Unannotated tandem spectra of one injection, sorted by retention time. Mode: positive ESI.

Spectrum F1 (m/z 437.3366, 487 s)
strong (>30%): 437.3381
medium (5-30%): 119.0475 156.0936 158.1146 169.1169 207.1731 213.1269 223.1112 225.1608 231.1729 269.2353 368.2980 419.3909 421.3873

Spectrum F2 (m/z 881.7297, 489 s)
strong (>30%): 441.3723 442.3757
medium (5-30%): 163.1135 287.2343 443.3760
weak (<5%): 115.1109 135.1185 173.1287 191.1780 194.1191 203.1750 215.1810 423.3642 441.3162

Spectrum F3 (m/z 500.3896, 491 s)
strong (>30%): 465.3547 466.3534
medium (5-30%): 93.0650 105.0738 107.0840 167.1038 173.1518 209.1160 261.1088 262.1115 338.2966 467.3604 479.3710 500.3955

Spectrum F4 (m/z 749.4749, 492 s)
strong (>30%): 749.4775
medium (5-30%): 129.0747 173.1549 185.1316 227.1276 241.1881 267.1178 327.7649 328.2654 337.1075 493.2340 521.4039 585.5066 733.5341

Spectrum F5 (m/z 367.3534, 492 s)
strong (>30%): 365.1346
weak (<5%): 105.0317 141.1115 143.1042 153.1321 181.1470 199.0978 229.1040 233.0753 243.1095 244.0961 247.2403 352.1826 363.2411

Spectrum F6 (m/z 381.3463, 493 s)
strong (>30%): 145.0997 381.3517
medium (5-30%): 109.0981 133.1012 147.1170 149.1338 159.1162 173.1313 207.2107 213.1608 215.1844 227.1782 241.1896 261.2524

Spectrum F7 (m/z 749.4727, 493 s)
strong (>30%): 749.4800
medium (5-30%): 107.0850 125.0934 139.1085 173.1521 181.1286 213.1162 298.7347 337.1047 357.7719 365.1366 471.2590 746.5337 747.4670

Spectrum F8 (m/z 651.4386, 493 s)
strong (>30%): 337.1043 338.1058 651.4449
medium (5-30%): 105.0328 106.0704 183.0979 193.1262 214.1158 268.1213 311.2583 369.2647 506.3655 608.4983 649.4305

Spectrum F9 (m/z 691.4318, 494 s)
strong (>30%): 691.4387
medium (5-30%): 125.0946 133.0990 209.0765 227.1276 398.2285 415.2294 417.2343 483.3672 653.4649 654.4630 671.4636 688.4825 689.4594

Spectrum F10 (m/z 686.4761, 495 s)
strong (>30%): 125.0953 227.1265 397.2202 415.2308 483.3658 653.4612
medium (5-30%): 189.1086 245.1345 398.2188 413.2123 416.2331 484.3701 654.4616 671.4731

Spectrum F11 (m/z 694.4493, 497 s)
strong (>30%): 125.1001 694.4523
medium (5-30%): 91.0547 109.1036 131.0860 143.1066 361.2426 397.2187 415.2334 477.9283 509.3755 509.4062 532.3793 691.4688

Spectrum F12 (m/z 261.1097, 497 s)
strong (>30%): 261.1085
medium (5-30%): 109.0600 116.9720 207.1388 225.1476 227.1582 245.1378

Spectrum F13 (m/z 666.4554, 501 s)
strong (>30%): 599.4323 666.4584
medium (5-30%): 107.0844 125.0946 203.8391 211.0925 227.2078 329.2034 365.1309 385.2121 477.3558 601.4326 656.0020 663.4577

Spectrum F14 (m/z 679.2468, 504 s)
strong (>30%): 337.1028 365.1330 366.1351
medium (5-30%): 338.1044 677.4626
weak (<5%): 163.0748 207.1382 284.2654 356.2187 361.2495 367.1399 403.2487 675.4908 676.4910

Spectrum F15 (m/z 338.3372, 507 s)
strong (>30%): 94.9795 156.1384 303.3041 321.3183 338.3388
medium (5-30%): 149.1263 184.1714 191.1802 198.1844 240.2257 258.2516 280.0118 286.3281

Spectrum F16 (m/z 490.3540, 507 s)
strong (>30%): 183.1029 233.1142 490.3567
medium (5-30%): 117.0924 121.0975 209.0719 214.1504 233.1682 251.1197 261.1108 278.1618 401.3041 435.3570 457.3739

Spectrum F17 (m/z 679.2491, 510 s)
strong (>30%): 337.1020 365.1337 366.1357
medium (5-30%): 338.1048 367.1425 677.4911
weak (<5%): 105.0712 235.1954 283.2644 284.2607 286.2740 591.4512 676.4749 676.5994

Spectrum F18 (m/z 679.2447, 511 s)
strong (>30%): 337.1046 365.1357
medium (5-30%): 338.1050 366.1390
weak (<5%): 121.1085 149.0607 157.0964 163.0780 337.1947 367.1377 384.1352 633.4385 676.5008 677.4704

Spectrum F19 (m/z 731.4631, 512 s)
strong (>30%): 731.4700
medium (5-30%): 157.1189 163.1085 211.0950 249.1114 337.0988 338.1146 365.1302 401.2368 639.4553 677.5363 711.4947 729.4852 729.6054

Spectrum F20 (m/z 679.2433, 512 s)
strong (>30%): 337.1035 365.1344
medium (5-30%): 338.1078 366.1361 367.1427
weak (<5%): 123.0835 125.0588 153.0830 161.0230 261.1000 283.2686 363.2110 533.3388 677.4664

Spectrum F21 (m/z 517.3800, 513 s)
strong (>30%): 517.3856
medium (5-30%): 106.0619 175.0315 177.0947 233.1083 377.1878 515.3676
weak (<5%): 109.0614 155.1040 197.1694 244.2169 261.1469 267.2683 507.0264

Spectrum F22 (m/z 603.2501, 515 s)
strong (>30%): 261.1087 365.1356
medium (5-30%): 95.0530 122.0993 181.0799 185.1152 243.1866 337.1017 345.3764 366.1440 367.1370 411.3572 450.7899 601.4629

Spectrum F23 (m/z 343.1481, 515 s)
strong (>30%): 105.0329 163.0745
medium (5-30%): 113.0574 141.1204 149.0606 159.1236 163.1108 164.0771 185.1125 189.1211 261.1023 281.0071 311.1990 341.2729

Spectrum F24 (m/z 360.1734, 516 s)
strong (>30%): 105.0319 163.0735
medium (5-30%): 106.0351 164.0793
weak (<5%): 107.0408 135.0441 149.0606 165.0775 233.0682 257.1535 297.0950

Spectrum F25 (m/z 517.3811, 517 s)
strong (>30%): 517.3821
medium (5-30%): 105.0343 123.0433 145.0989 146.0968 177.0890 223.1660 249.0716 259.2038 261.1472 475.3630 475.4005 479.4030 515.3629

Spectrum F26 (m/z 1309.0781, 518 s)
strong (>30%): 451.3531 879.7199 880.7206
medium (5-30%): 452.3572 469.3636 470.3663 881.7216
weak (<5%): 380.2016 429.3766 451.1322 453.3593 471.3754 882.7229 1309.0909

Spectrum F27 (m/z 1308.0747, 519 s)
strong (>30%): 451.3529 452.3592 879.7188 880.7222
medium (5-30%): 453.3613 469.3625 470.3652 881.7333 882.7166
weak (<5%): 429.3706 430.3645 492.3829 880.0135 1087.1628

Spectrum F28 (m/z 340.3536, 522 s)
strong (>30%): 340.3552
medium (5-30%): 163.0744 338.1054
weak (<5%): 105.0319 161.1386 171.0951 185.1150 193.9940 227.1277 241.7591 262.1508 309.2097 327.2244 338.3513

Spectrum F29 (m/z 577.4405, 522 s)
strong (>30%): 261.1076 337.1020 365.1327 568.9298 577.4438
medium (5-30%): 173.1529 174.1547 227.1974 262.1107 267.1523 366.1394 569.4319 569.9294 571.4094

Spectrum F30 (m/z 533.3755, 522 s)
strong (>30%): 533.3764
medium (5-30%): 102.0907 107.9663 173.1557 211.1290 249.1064 280.2641 284.2992 285.2117 349.2330 365.1388 448.3571 495.3994 530.4256

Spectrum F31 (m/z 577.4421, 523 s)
strong (>30%): 337.1029 365.1334 568.9326 569.4391 577.4464
medium (5-30%): 115.1089 231.1985 261.1104 272.1958 298.7443 327.7555 338.1092 569.9352 575.4016

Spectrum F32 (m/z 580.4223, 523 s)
strong (>30%): 569.4365 577.4445 577.9453 578.4489 580.4272
medium (5-30%): 117.0887 175.1317 265.1461 267.1543 272.1982 568.9348 569.9355 571.9094 572.4199

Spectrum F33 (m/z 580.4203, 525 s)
strong (>30%): 173.1514 231.1965 267.1543 295.2205 365.1350 536.5812 568.9242 569.4341 577.4424 577.9471 578.4492 580.4246
medium (5-30%): 265.1360 571.4058

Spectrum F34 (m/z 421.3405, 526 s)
strong (>30%): 217.1579 421.3457
medium (5-30%): 131.0851 133.1048 147.0821 163.1519 187.1120 188.1159 202.1338 215.1746 218.1566 231.1744 243.1770 365.1320

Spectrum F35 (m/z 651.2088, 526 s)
strong (>30%): 337.1044
medium (5-30%): 99.0486 149.1314 217.0818 261.1081 321.2343 338.1052 339.1066 411.3624 649.4794
weak (<5%): 117.0668 233.1780 281.1379 437.3388

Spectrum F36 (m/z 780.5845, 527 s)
strong (>30%): 173.1529 283.2603 337.1068 338.1111 365.1364 366.1393 776.6207 777.5157 777.5981 778.5761 778.6470 778.6904
medium (5-30%): 231.1983 772.5754

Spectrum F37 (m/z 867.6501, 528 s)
strong (>30%): 173.1521 867.6561
medium (5-30%): 115.1126 117.0905 179.1488 217.1523 233.1720 269.8759 365.1357 366.1390 371.2415 501.3499 521.3893 865.5801

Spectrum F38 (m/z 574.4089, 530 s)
strong (>30%): 125.0988 261.1093 317.1703 337.1045 338.1074 365.1344 539.4307 574.4165
medium (5-30%): 99.0762 119.0844 321.2433 366.1384 368.3364 384.3221

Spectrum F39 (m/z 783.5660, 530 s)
strong (>30%): 780.5941 781.0983 781.5943 783.5707
medium (5-30%): 117.0903 173.1528 231.1994 337.1049 365.1353 366.1372 471.3083 570.5294 750.6022 768.6035

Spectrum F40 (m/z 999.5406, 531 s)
strong (>30%): 337.1026
medium (5-30%): 123.1163 149.1358 245.1343 255.2328 257.1055 317.1727 338.1022 573.3978 677.4261 685.4431 686.4343 996.7265 996.7751

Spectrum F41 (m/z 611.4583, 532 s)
strong (>30%): 423.3633 424.3613
medium (5-30%): 111.1155 135.0762 139.1119 149.0960 185.1314 217.1605 243.1731 267.1533 277.2158 295.2265 337.1042 425.3714

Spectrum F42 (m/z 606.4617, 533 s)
strong (>30%): 365.1324 606.4664
medium (5-30%): 173.1523 233.1665 255.1874 261.1074 262.1169 267.1563 366.1402 423.3572 597.9518 598.4573 598.9492 601.4414

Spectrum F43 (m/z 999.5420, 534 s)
strong (>30%): 337.1034
medium (5-30%): 338.1054 685.4342 686.4363
weak (<5%): 271.1569 310.2775 339.1147 439.1957 463.3288 495.2605 496.2721 687.4335 996.7656 999.5391

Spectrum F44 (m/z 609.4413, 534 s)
strong (>30%): 597.9507 598.4524 606.4653 606.9688 607.4731 609.4456
medium (5-30%): 117.0895 267.1561 277.2139 295.2257 298.7415 447.2851 577.4827 598.9546

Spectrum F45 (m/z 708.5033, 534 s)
strong (>30%): 365.1349
medium (5-30%): 327.0753 366.1385 367.1368 439.1989 495.2628 663.4531 664.4550 708.5083
weak (<5%): 383.1428 384.1376 440.2015 441.2029 665.4518

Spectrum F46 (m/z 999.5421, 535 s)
strong (>30%): 337.1033
medium (5-30%): 338.1089 339.1079 685.4335 686.4396
weak (<5%): 317.1741 337.1699 440.2089 495.2607 663.4395 664.4567 687.4338 997.6703 999.5540

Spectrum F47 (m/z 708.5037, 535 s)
strong (>30%): 365.1358 366.1379
medium (5-30%): 327.0796 367.1433 383.1394 384.1391 439.2046 440.2072 495.2682 663.4572 664.4580 708.5111
weak (<5%): 251.0452 705.4984

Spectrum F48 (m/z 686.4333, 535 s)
strong (>30%): 686.4395
medium (5-30%): 175.0843 179.1031 215.1598 227.1282 261.1126 272.1925 365.1321 451.3394 631.5260 654.4381 665.4581 666.4499 683.4685

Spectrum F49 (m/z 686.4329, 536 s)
strong (>30%): 686.4357
medium (5-30%): 135.1226 246.1439 261.1138 278.9844 329.0840 384.1405 441.2043 497.2874 517.3908 648.4747 665.4566 667.4696 684.5500

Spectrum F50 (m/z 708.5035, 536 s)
strong (>30%): 365.1340
medium (5-30%): 327.0761 366.1376 367.1397 383.1394 384.1458 439.2004 440.2075 495.2688 496.2633 663.4507 664.4540 708.5107
weak (<5%): 607.3854

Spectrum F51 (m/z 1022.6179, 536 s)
strong (>30%): 365.1346 495.2648 663.4561
medium (5-30%): 366.1361 439.2034 496.2689 551.3251 664.4529 685.4332 686.4370
weak (<5%): 163.0755 343.1605 553.3412 665.4604

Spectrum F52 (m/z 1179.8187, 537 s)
strong (>30%): 233.1143 517.3851 519.3978
medium (5-30%): 211.1322 235.1281 309.2771 518.3865 520.3946 521.2120 551.3275 663.4506 685.4305 686.4359 1179.8245

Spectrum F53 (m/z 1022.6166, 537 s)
strong (>30%): 365.1352
medium (5-30%): 163.0757 343.1529 366.1374 439.1992 440.2016 495.2635 496.2675 551.3302 663.4495 664.4554 685.4298
weak (<5%): 552.3293 665.4516

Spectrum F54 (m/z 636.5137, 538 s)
strong (>30%): 395.3640 413.3752 414.3793 583.4653
medium (5-30%): 107.0851 141.1134 159.1123 171.0964 173.1317 189.1094 284.2610 396.3729 584.4811 636.5225

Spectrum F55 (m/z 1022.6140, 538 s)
strong (>30%): 365.1349 495.2652 663.4538
medium (5-30%): 105.0307 343.1484 366.1385 439.2028 496.2697 551.3257 664.4547 665.4610 685.4300 686.4423
weak (<5%): 383.1378

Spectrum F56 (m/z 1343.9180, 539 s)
strong (>30%): 495.2641 551.3298 552.3312 607.3915 608.3950 663.4561 664.4548 680.4780 681.4834 685.4329 686.4366
medium (5-30%): 496.2654 609.3902 1343.9227

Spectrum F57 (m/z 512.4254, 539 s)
strong (>30%): 211.0474
medium (5-30%): 99.0040 133.0450 147.0184 147.0570 153.0662 155.0498 175.0403 193.0448 212.0497 228.0677 282.0327 395.6810 510.1824

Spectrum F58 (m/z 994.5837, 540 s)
strong (>30%): 336.9689
medium (5-30%): 337.9742 382.9919 439.0246 495.0685 496.0676 551.1083 663.1912 664.1943 680.2023 685.1608 686.1618
weak (<5%): 148.9966 440.0320

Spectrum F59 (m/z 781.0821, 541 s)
strong (>30%): 115.0638 116.0332 117.0422 173.0847 174.0821 214.0689 233.0816 343.0816 364.9920 405.1544 771.7631
medium (5-30%): 336.9687 779.2620 779.3233

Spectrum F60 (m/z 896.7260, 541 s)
strong (>30%): 232.9831 283.1487 284.1522
medium (5-30%): 280.1162 281.1418 336.9756 343.0191 447.1781 685.1560 893.3499 894.2783 894.3381 894.4022 895.1706

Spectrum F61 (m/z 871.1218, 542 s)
strong (>30%): 173.1517 867.6597 868.1527 868.6543
medium (5-30%): 117.0872 231.1930 233.1736 255.2296 337.1084 365.1345 561.4044 859.1553 869.1641 869.6134

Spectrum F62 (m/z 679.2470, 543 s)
strong (>30%): 336.9689 364.9890 663.1859
medium (5-30%): 283.1487 326.9471 327.9507 337.9719 338.9750 365.9914 382.9858 439.0276 495.0663 664.1927 665.1965

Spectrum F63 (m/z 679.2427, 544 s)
strong (>30%): 336.9685 364.9887 663.1871
medium (5-30%): 283.1471 326.9467 337.9727 365.9921 366.9932 382.9852 439.0289 440.0305 664.1855
weak (<5%): 607.1395 677.1964

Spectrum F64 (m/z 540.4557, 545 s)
strong (>30%): 151.0135 221.0640
medium (5-30%): 109.0197 145.0452 154.0192 163.0462 203.0548 222.0654 239.0667 261.0107 281.1784 336.9698 537.3488 538.2214

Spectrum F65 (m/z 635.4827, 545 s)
strong (>30%): 173.0833 231.1043 283.1465 626.7190 627.2239 627.7303
medium (5-30%): 115.0631 233.0791 291.1003 335.0840 376.0535 629.2101 632.1973 633.7751

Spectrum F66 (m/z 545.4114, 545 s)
strong (>30%): 119.0455 125.0510 133.0527 145.0486 175.0327 179.0316 265.0898 269.0984 335.0476 336.9667 337.9756 359.1034 401.1876 506.9677

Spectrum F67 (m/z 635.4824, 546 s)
strong (>30%): 635.4819
medium (5-30%): 116.9959 173.0128 232.9849 241.0077 283.0367 626.4755 626.9766 627.4753 628.9451 629.4513 632.0714 632.9522 633.9721

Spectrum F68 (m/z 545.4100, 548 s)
strong (>30%): 104.9504 123.0200 136.0116 150.9978 186.9915 201.9657 202.9866 260.9370 264.8795 279.0133 299.0148 336.8299 463.0088 478.9807

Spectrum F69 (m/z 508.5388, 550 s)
strong (>30%): 94.9672 102.0090 170.0499 192.9654 226.0396 227.0507 242.9421 256.0582 306.8977 336.8251 365.8379 370.9095 506.9243 506.9931

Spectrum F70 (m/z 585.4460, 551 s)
strong (>30%): 411.0303
medium (5-30%): 98.9670 173.0153 231.0128 242.9793 283.0400 292.9727 294.9485 294.9854 316.9144 364.8429 412.0331 413.0402 582.9606

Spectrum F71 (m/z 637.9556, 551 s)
strong (>30%): 634.9748 635.4772 637.9576
medium (5-30%): 115.0193 173.0132 232.9817 294.9500 411.0325 626.4731 626.9711 628.9553 629.4294 629.9485 635.9771

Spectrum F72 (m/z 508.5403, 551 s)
strong (>30%): 135.0075 142.9513 165.0314 192.9240 194.9859 206.9399 208.8611 214.8953 242.9545 254.0408 256.0537 269.0226 284.0743 505.4087

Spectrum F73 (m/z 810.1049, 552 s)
strong (>30%): 283.0331 808.0400
medium (5-30%): 173.0103 231.0094 260.8976 284.0372 327.0281 364.8417 640.9550 805.9130 806.9855 807.0209 807.8935 807.9630

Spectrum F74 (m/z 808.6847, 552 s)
strong (>30%): 283.0334
medium (5-30%): 115.0188 242.9778 261.9052 282.9803 284.0378 310.0266 336.8382 337.8425 804.9347 805.9330 806.0286 806.8880 806.9319

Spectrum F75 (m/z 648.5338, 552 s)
strong (>30%): 336.8315
medium (5-30%): 148.9373 232.9846 309.0269 323.0333 337.8333 360.9455 364.8449 631.0110 644.9567 645.9463 646.0648 646.9623 647.0011

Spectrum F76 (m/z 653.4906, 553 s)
strong (>30%): 336.8331 337.8361
medium (5-30%): 174.9883 260.8989 308.9214 364.8505 370.9427 398.8873 650.9937
weak (<5%): 246.9687 353.7998 371.9493 382.9366 588.4542

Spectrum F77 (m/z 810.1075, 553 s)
strong (>30%): 283.0336 284.0372 808.0341
medium (5-30%): 115.0194 173.0145 309.0231 336.8321 364.8415 805.9651 806.0267 806.8752 806.9374 807.9043 808.4635

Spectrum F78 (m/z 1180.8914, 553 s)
strong (>30%): 309.0282 310.0314
medium (5-30%): 165.9593 335.0178 336.8329 358.9433 364.8391 506.9195 607.4402 659.9637 763.9280 1014.6218 1176.8677 1176.9346

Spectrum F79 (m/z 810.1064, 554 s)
strong (>30%): 283.0347 808.0353
medium (5-30%): 115.0199 173.0140 174.9919 232.9839 284.0371 364.8363 510.0567 744.9110 760.9253 778.9561 806.8875 807.0452

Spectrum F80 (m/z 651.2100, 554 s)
strong (>30%): 336.8330
medium (5-30%): 106.9961 174.9946 232.9839 337.8365 378.9427
weak (<5%): 140.9977 260.9019 308.8713 323.0311 361.9468 370.9391 376.9390 648.9367

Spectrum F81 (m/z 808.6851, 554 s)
strong (>30%): 283.0342
medium (5-30%): 116.9926 173.0128 284.0359 332.9332 364.8435 365.8464 570.9341 804.0459 804.9331 805.0032 805.0502 806.0214 806.9172

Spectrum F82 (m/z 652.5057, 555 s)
strong (>30%): 336.8323 337.8364
medium (5-30%): 260.9027 296.9317 320.9885 323.0248 338.8350 360.9429 378.9404 379.9420 411.0279 412.0327 635.0068 650.9875

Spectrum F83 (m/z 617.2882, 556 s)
strong (>30%): 104.9483 250.9680 283.0308 309.0305 310.0269 348.9682 395.0500 396.0514 483.9892 490.4727 550.1039 579.0285 613.8639 614.0067

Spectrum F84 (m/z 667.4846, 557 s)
strong (>30%): 663.9739 664.4728 664.9824
medium (5-30%): 115.0197 116.9957 173.0147 283.0408 364.8341 620.9302 655.4648 655.9698 656.4583 658.4505 665.4773

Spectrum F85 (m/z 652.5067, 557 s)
strong (>30%): 336.8323
medium (5-30%): 92.9937 283.0359 337.8349 364.8388 365.8439 378.9424 411.0277 650.9952
weak (<5%): 141.9952 338.8427 360.9424 405.9977 412.0392

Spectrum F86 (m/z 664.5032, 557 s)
strong (>30%): 173.0127 655.4674 655.9672 660.9547 662.9418
medium (5-30%): 115.0179 116.9979 298.9993 324.9410 364.8409 656.4738 657.9579 661.9527 662.0127

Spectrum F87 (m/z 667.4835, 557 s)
strong (>30%): 663.9750 664.4793 664.9790
medium (5-30%): 115.0186 116.9946 173.0140 231.0040 364.8409 428.9383 655.4677 655.9676 658.4562 665.4781 665.9548

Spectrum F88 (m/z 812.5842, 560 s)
strong (>30%): 336.8299 808.9659 809.0328 809.4650 809.9673
medium (5-30%): 173.0139 232.9852 283.0340 284.0382 364.8410 498.9381 808.0352 810.9573 811.0205

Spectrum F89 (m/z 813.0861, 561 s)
strong (>30%): 808.9658 809.4650 809.9664 811.4418
medium (5-30%): 116.9960 173.0152 231.0103 283.0387 284.0389 498.9388 809.0380 810.0565 810.4721 810.9752

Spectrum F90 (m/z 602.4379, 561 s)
strong (>30%): 364.8424 411.0296 412.0339
medium (5-30%): 104.9486 106.9627 135.0064 156.9718 162.9399 260.9009 261.9003 316.9176 365.8462 598.9296 598.9625

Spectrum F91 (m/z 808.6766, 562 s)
strong (>30%): 173.0126 283.0361
medium (5-30%): 115.0201 116.9955 231.0095 232.9856 242.9794 284.0383 289.0044 309.0300 364.8411 498.9566 800.4525 800.9669

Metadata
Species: Homo sapiens
MS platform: maXis
Study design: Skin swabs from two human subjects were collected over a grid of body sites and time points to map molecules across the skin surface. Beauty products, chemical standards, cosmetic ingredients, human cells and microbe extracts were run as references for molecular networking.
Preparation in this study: Skin swab extracts analysed by LC-MS/MS on a Bruker maXis qTOF; reference samples (standards, microbial cultures) run in the same way.
Material: skin swab
Title: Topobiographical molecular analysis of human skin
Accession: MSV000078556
